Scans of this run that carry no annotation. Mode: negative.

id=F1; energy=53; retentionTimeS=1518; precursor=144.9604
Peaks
[85.333,0.88]
[82.447,1.00]
[73.467,0.91]
[70.934,0.78]
[62.913,0.94]
[56.855,0.78]
[56.196,0.76]
[56.119,0.85]
[51.275,0.69]
$$$$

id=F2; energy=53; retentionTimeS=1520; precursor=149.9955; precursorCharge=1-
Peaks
[149.996,1.00]
[138.400,0.89]
[65.125,0.74]
[64.130,0.83]
[62.247,0.85]
[58.490,0.76]
$$$$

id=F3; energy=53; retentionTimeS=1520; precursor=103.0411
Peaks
[103.041,1.00]
[83.061,0.59]
[73.030,0.50]
[59.014,0.58]
[57.035,0.41]
$$$$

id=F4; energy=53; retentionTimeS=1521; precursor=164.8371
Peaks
[164.838,1.00]
[155.685,0.37]
[112.058,0.31]
[66.760,0.33]
[59.746,0.28]
[55.299,0.28]
$$$$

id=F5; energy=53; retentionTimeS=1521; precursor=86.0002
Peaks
[86.000,1.00]
[66.686,0.31]
[58.843,0.22]
$$$$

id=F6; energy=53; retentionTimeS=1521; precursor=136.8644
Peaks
[136.864,1.00]
[112.759,0.23]
[93.035,0.87]
[90.154,0.20]
[67.544,0.17]
$$$$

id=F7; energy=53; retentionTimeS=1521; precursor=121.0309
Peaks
[121.031,1.00]
[98.938,0.15]
[68.626,0.13]
$$$$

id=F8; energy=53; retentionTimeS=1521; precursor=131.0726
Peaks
[85.429,0.76]
[85.066,1.00]
[69.009,0.81]
[61.304,0.72]
[60.313,0.71]
[59.359,0.76]
[58.469,0.71]
[55.504,0.69]
[55.229,0.74]
$$$$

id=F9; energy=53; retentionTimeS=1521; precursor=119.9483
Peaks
[99.584,0.16]
[97.624,0.20]
[80.598,0.18]
[73.596,0.18]
[61.988,1.00]
[56.674,0.15]
[51.482,0.15]
$$$$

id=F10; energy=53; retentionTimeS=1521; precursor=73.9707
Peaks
[73.971,1.00]
[67.591,0.59]
[62.263,0.68]
$$$$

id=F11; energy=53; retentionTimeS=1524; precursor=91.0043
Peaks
[74.068,1.00]
[51.158,0.72]
$$$$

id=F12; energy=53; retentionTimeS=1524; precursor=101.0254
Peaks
[96.184,0.83]
[76.617,0.78]
[74.235,1.00]
[59.786,0.77]
[53.641,0.74]
$$$$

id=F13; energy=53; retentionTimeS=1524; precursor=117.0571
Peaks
[117.057,0.71]
[99.927,1.00]
[95.934,0.39]
[73.030,0.56]
$$$$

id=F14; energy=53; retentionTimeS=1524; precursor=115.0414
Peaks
[95.809,1.00]
$$$$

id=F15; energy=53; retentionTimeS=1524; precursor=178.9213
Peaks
[137.951,0.67]
[72.998,0.60]
[57.976,1.00]
[50.680,0.51]
$$$$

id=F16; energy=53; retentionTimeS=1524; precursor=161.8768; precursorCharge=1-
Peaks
[161.877,1.00]
[139.312,0.72]
[93.702,0.69]
[76.326,0.59]
[74.018,0.61]
[60.071,0.52]
[53.176,0.68]
$$$$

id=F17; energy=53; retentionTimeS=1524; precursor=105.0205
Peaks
[98.311,0.93]
[95.817,0.96]
[82.751,1.00]
[80.035,0.94]
[75.921,0.75]
[75.822,0.87]
$$$$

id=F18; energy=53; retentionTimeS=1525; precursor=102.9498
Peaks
[91.976,0.40]
[73.030,0.77]
[62.984,0.34]
[59.014,1.00]
[57.034,0.90]
$$$$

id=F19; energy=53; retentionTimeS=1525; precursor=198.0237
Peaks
[198.024,0.80]
[143.043,0.82]
[118.027,0.73]
[107.086,0.78]
[91.974,1.00]
[80.096,0.60]
[68.996,0.68]
[63.963,0.67]
[61.988,0.73]
$$$$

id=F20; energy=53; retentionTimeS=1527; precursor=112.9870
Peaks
[112.987,0.05]
[96.969,0.05]
[69.883,0.04]
[68.996,1.00]
$$$$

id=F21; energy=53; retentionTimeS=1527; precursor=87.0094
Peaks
[87.009,1.00]
[83.968,0.64]
[75.020,0.71]
[57.985,0.55]
$$$$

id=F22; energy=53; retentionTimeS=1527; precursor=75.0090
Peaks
[75.009,1.00]
[72.993,0.12]
[67.643,0.08]
[61.477,0.10]
$$$$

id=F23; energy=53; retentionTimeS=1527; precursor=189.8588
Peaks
[161.877,0.64]
[143.866,1.00]
[96.717,0.30]
[79.558,0.28]
[61.988,0.64]
[51.860,0.27]
$$$$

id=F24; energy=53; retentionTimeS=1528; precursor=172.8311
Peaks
[172.832,1.00]
[154.948,0.93]
[94.891,0.40]
[90.107,0.39]
[75.943,0.38]
[64.095,0.34]
[53.999,0.37]
$$$$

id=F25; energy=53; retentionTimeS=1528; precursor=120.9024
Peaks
[84.375,0.91]
[80.422,0.90]
[62.729,1.00]
[54.415,0.90]
[52.626,0.96]
[52.259,0.96]
[50.451,0.96]
$$$$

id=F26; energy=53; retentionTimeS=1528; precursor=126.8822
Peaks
[124.136,0.33]
[82.947,1.00]
[71.014,0.29]
[55.918,0.23]
$$$$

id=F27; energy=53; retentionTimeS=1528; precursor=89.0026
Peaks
[87.009,0.99]
[72.993,0.21]
[71.014,1.00]
$$$$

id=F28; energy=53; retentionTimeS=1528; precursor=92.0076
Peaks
[69.869,1.00]
[65.015,0.93]
[58.067,0.92]
[50.088,0.86]
$$$$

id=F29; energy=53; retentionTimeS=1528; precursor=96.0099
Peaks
[68.014,1.00]
[50.003,0.54]
$$$$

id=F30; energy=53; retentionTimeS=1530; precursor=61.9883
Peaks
[61.988,1.00]
$$$$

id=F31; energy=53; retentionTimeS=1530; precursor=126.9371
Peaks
[117.594,0.62]
[105.812,0.54]
[82.947,1.00]
[60.687,0.48]
[59.066,0.52]
[58.453,0.50]
$$$$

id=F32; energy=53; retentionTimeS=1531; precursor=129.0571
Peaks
[84.944,1.00]
[74.875,0.50]
[66.962,0.38]
[55.906,0.36]
$$$$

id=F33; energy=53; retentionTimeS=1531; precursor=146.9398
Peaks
[108.047,0.04]
[102.950,0.05]
[89.025,0.04]
[72.875,0.03]
[61.988,1.00]
$$$$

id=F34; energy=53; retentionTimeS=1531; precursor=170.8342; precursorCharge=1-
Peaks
[170.834,1.00]
[160.646,0.38]
[158.605,0.43]
[140.535,0.42]
[125.581,0.36]
[66.025,0.29]
[62.816,0.31]
[54.497,0.30]
$$$$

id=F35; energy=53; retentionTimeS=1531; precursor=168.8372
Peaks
[168.837,1.00]
[157.071,0.86]
[147.043,0.82]
[88.050,0.87]
$$$$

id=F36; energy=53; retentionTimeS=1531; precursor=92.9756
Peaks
[91.229,1.00]
[73.966,0.88]
[65.138,0.95]
[64.373,0.89]
[55.143,0.82]
$$$$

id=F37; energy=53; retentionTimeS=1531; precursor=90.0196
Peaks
[86.672,0.99]
[67.671,1.00]
[62.910,0.76]
$$$$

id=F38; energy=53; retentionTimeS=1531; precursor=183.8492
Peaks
[154.008,0.49]
[110.130,0.38]
[101.323,0.39]
[57.976,1.00]
[57.862,0.35]
[51.425,0.35]
$$$$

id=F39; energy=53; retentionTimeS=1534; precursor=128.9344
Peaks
[124.043,0.31]
[93.338,0.31]
[84.944,1.00]
[53.349,0.34]
$$$$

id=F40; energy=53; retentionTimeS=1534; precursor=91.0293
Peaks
[91.029,1.00]
[68.008,0.58]
[63.978,0.54]
$$$$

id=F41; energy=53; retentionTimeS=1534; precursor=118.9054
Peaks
[115.244,1.00]
[79.874,0.71]
[65.929,0.67]
[63.203,0.61]
$$$$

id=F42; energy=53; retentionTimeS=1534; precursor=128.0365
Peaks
[128.037,1.00]
[99.048,0.62]
[91.690,0.47]
[83.591,0.41]
[83.116,0.49]
[74.512,0.48]
[70.574,0.44]
[59.709,0.42]
[53.835,0.47]
$$$$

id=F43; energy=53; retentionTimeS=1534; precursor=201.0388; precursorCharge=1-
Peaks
[181.917,0.56]
[178.329,0.37]
[175.419,0.44]
[166.648,0.46]
[165.753,0.39]
[111.570,0.39]
[91.977,0.48]
[89.025,1.00]
[84.606,0.43]
[75.844,0.42]
[63.248,0.35]
$$$$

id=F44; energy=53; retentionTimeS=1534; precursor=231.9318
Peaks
[206.011,1.00]
[121.119,0.88]
[102.184,0.95]
[94.811,0.92]
[69.114,0.86]
[56.530,0.86]
[56.330,0.79]
$$$$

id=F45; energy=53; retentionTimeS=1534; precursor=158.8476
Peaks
[158.848,1.00]
[106.653,0.54]
[99.482,0.54]
[76.039,0.52]
[52.937,0.44]
[51.149,0.43]
$$$$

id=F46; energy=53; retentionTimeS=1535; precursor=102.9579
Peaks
[80.057,0.37]
[73.029,0.38]
[65.010,0.32]
[59.014,1.00]
[57.034,0.58]
$$$$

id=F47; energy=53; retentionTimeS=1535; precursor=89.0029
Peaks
[87.009,0.66]
[72.993,0.20]
[71.014,1.00]
$$$$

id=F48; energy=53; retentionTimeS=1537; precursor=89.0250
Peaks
[89.025,1.00]
[87.010,0.02]
[71.014,0.03]
$$$$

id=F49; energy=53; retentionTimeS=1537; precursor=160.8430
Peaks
[160.843,1.00]
[114.091,0.05]
[104.066,0.05]
[79.527,0.07]
[55.610,0.05]
[51.619,0.04]
[51.609,0.05]
$$$$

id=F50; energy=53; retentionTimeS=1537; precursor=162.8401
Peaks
[162.840,1.00]
[140.315,0.05]
[95.273,0.06]
[93.278,0.05]
[88.904,0.06]
[60.624,0.05]
[52.651,0.05]
$$$$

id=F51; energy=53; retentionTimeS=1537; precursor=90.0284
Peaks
[90.028,1.00]
[80.091,0.08]
[71.340,0.08]
[68.817,0.08]
[57.129,0.06]
[56.150,0.06]
[53.918,0.07]
$$$$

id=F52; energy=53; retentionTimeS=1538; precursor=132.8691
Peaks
[132.869,1.00]
[90.636,0.14]
[75.871,0.12]
[60.021,0.13]
[51.809,0.14]
$$$$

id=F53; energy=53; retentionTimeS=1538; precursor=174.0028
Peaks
[150.753,0.14]
[61.988,1.00]
[60.352,0.10]
[59.602,0.09]
$$$$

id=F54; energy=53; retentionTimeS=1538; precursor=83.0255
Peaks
[83.025,1.00]
[74.421,0.41]
[66.812,0.42]
[57.035,0.41]
$$$$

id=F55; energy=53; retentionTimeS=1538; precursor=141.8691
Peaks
[128.270,0.87]
[104.517,1.00]
[99.529,0.83]
[87.530,0.88]
[87.115,0.85]
[72.131,0.72]
[61.584,0.88]
[53.885,0.77]
[51.585,0.65]
$$$$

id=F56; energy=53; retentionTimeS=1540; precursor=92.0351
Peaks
[92.035,1.00]
[80.661,0.06]
[80.151,0.07]
[75.349,0.06]
[63.104,0.06]
$$$$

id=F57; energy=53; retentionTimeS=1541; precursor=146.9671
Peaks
[115.919,0.04]
[102.950,0.06]
[89.025,0.06]
[61.988,1.00]
$$$$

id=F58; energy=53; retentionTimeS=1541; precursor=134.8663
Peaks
[134.867,1.00]
[130.412,0.09]
[126.362,0.09]
[117.242,0.08]
[111.967,0.08]
[83.364,0.07]
[79.065,0.08]
[78.688,0.09]
[75.457,0.07]
[74.439,0.07]
$$$$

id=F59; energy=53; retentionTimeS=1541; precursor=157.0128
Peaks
[148.317,0.15]
[89.025,1.00]
[82.151,0.14]
[65.320,0.13]
[63.818,0.14]
[62.192,0.15]
[59.154,0.14]
[58.543,0.12]
[54.016,0.13]
$$$$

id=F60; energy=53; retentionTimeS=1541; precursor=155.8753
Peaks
[155.875,0.35]
[129.275,0.14]
[103.085,0.14]
[87.428,0.13]
[69.674,0.12]
[57.976,1.00]
[54.687,0.12]
$$$$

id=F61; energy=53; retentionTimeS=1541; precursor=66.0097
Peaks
[66.010,1.00]
[58.986,0.07]
[57.900,0.07]
[55.836,0.06]
[55.530,0.06]
$$$$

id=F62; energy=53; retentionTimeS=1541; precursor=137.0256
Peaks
[101.561,0.32]
[93.035,1.00]
[90.702,0.27]
[70.367,0.31]
[50.448,0.28]
$$$$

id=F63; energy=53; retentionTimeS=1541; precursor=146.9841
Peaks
[89.025,0.07]
[61.988,1.00]
$$$$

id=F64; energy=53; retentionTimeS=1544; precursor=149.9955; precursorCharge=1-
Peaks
[133.300,0.81]
[128.676,0.83]
[106.006,1.00]
[89.074,0.93]
[88.637,0.79]
[54.592,0.66]
$$$$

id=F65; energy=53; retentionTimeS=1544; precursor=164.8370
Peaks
[164.837,1.00]
[83.902,0.13]
[50.994,0.11]
[50.913,0.09]
$$$$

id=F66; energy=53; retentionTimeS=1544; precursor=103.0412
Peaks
[103.041,0.96]
[73.030,0.60]
[59.014,1.00]
[57.034,0.65]
[55.009,0.35]
$$$$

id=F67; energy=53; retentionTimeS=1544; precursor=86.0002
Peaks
[86.000,1.00]
[77.952,0.32]
[71.482,0.34]
[64.986,0.28]
$$$$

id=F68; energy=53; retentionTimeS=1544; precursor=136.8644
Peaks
[136.864,1.00]
[93.035,0.80]
[85.982,0.30]
[84.041,0.37]
[58.017,0.27]
$$$$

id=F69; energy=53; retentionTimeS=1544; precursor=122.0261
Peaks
[94.031,0.89]
[79.323,0.47]
[75.793,0.53]
[68.912,0.47]
[61.988,1.00]
[52.162,0.45]
$$$$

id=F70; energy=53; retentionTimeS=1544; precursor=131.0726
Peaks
[131.073,1.00]
[98.722,0.65]
[85.066,0.99]
[76.035,0.56]
[71.349,0.55]
[65.411,0.58]
[63.669,0.55]
[63.512,0.48]
[51.361,0.52]
$$$$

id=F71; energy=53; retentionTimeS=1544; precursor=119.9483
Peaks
[102.409,0.17]
[93.078,0.16]
[66.720,0.15]
[61.988,1.00]
[60.349,0.14]
[52.791,0.13]
$$$$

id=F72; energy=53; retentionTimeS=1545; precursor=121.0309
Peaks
[121.031,1.00]
[115.127,0.19]
[104.913,0.17]
[104.906,0.16]
[84.927,0.16]
$$$$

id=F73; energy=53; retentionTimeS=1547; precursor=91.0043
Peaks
[79.197,1.00]
[58.014,0.77]
[52.348,0.91]
$$$$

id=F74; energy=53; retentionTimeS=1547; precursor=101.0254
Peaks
[98.179,0.91]
[89.826,1.00]
[87.906,0.77]
[78.663,0.84]
[72.488,0.77]
[68.485,0.90]
[58.279,0.80]
$$$$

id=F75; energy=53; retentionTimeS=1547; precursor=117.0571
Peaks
[117.057,0.42]
[103.924,0.24]
[99.927,1.00]
[56.056,0.23]
$$$$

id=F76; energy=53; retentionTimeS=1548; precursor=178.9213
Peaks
[115.144,0.83]
[91.462,0.96]
[81.821,0.84]
[80.917,0.77]
[57.975,1.00]
[56.136,0.68]
$$$$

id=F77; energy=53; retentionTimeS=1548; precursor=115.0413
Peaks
[78.958,0.91]
[78.090,1.00]
[72.808,0.90]
$$$$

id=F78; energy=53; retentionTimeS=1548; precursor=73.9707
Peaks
[70.807,0.86]
[59.338,1.00]
[56.991,0.86]
$$$$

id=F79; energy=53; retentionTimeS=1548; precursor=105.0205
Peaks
[89.429,1.00]
[88.845,0.99]
[73.746,0.96]
[73.423,0.92]
[72.258,0.92]
[59.013,0.87]
[51.819,0.80]
[50.947,0.75]
$$$$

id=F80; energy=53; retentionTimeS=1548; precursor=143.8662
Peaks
[104.898,0.81]
[91.973,1.00]
[74.077,0.95]
$$$$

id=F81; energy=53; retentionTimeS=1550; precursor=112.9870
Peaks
[112.986,0.05]
[93.494,0.05]
[85.611,0.06]
[76.432,0.06]
[68.996,1.00]
[61.329,0.04]
[56.817,0.04]
[50.767,0.06]
[50.702,0.04]
$$$$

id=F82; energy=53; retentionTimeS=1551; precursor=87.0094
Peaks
[87.009,1.00]
[74.853,0.39]
[71.049,0.42]
[69.131,0.42]
[56.191,0.38]
[50.176,0.40]
$$$$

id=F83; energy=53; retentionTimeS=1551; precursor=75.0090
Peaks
[75.009,1.00]
[72.993,0.09]
$$$$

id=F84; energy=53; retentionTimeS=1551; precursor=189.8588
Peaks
[161.877,0.70]
[143.867,1.00]
[86.062,0.21]
[68.891,0.18]
[61.988,0.86]
[51.058,0.16]
$$$$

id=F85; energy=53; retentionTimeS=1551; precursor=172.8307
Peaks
[172.832,1.00]
[164.106,0.32]
[154.949,0.62]
[99.412,0.35]
[93.817,0.34]
[89.797,0.30]
[89.217,0.32]
[74.286,0.29]
[65.310,0.30]
[53.652,0.31]
[50.218,0.32]
$$$$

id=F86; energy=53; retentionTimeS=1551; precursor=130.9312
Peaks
[126.136,0.63]
[112.904,0.66]
[91.974,0.63]
[85.067,1.00]
$$$$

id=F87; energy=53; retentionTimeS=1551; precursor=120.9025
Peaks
[84.859,0.96]
[84.201,0.92]
[71.603,0.94]
[63.094,1.00]
$$$$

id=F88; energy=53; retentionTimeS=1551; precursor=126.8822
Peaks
[107.972,0.23]
[106.158,0.26]
[89.724,0.24]
[82.947,1.00]
[66.778,0.22]
$$$$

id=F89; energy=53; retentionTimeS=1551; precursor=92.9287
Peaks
[84.902,1.00]
[78.902,0.96]
[50.996,0.96]
$$$$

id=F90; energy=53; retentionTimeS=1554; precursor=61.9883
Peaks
[61.988,1.00]
$$$$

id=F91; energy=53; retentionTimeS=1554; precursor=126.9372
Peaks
[96.256,0.40]
[87.227,0.36]
[87.085,0.39]
[82.947,1.00]
[80.604,0.41]
[68.228,0.35]
[64.479,0.33]
[63.290,0.32]
$$$$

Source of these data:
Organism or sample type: Rattus norvegicus
Acquired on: Thermo Q Exactive Orbitrap
Study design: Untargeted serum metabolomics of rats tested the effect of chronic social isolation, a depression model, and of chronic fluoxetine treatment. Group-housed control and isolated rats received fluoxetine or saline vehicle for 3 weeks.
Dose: 15 mg/kg/day
Time: 3 weeks treatment
Material: serum
Treatment: fluoxetine
Health: control (group housed)
Title: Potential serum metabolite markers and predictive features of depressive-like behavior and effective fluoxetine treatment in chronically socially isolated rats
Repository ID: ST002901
